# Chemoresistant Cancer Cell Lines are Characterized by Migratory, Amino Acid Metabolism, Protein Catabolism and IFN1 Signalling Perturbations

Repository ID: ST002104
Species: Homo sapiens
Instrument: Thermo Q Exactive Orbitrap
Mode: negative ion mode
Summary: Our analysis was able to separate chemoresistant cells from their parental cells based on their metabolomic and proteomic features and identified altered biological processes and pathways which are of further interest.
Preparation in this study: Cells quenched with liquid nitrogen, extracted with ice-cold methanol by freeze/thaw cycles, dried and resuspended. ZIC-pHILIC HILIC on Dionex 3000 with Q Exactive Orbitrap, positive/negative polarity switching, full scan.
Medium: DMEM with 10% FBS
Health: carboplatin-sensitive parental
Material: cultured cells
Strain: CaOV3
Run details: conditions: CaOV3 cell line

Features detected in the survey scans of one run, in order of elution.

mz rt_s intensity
358.0763 582 8.2e5
329.1500 583 3.7e6
89.0333 583 2.3e6
555.1416 583 2.2e6
165.0690 583 2.0e6
253.0038 583 1.1e6
161.0645 583 6.7e5
486.1448 583 6.5e5
191.0193 583 6.5e5
395.0591 583 5.7e5
89.0132 584 1.5e6
521.1342 584 8.0e5
204.0638 584 8.0e5
410.1563 585 1.2e6
351.1313 585 9.8e5
199.0721 585 9.5e5
392.0723 585 5.6e5
202.1080 585 1.3e6
164.1008 585 9.6e5
741.4948 585 9.3e5
293.1146 585 7.7e5
411.0699 585 6.0e5
346.8214 586 1.2e6
311.0992 586 7.6e5
514.3239 587 4.0e6
354.0274 587 5.7e5
740.4932 588 1.7e6
245.0774 588 1.7e6
357.0335 588 6.1e5
355.0348 589 1.1e6
374.1202 590 3.7e6
515.3268 591 1.1e6
257.8889 592 2.4e6
474.6276 592 1.5e6
96.9695 592 6.7e5
204.8376 592 5.8e5
318.7236 593 8.1e5
231.1234 594 1.5e6
233.0833 594 1.1e6
217.0521 594 6.8e5
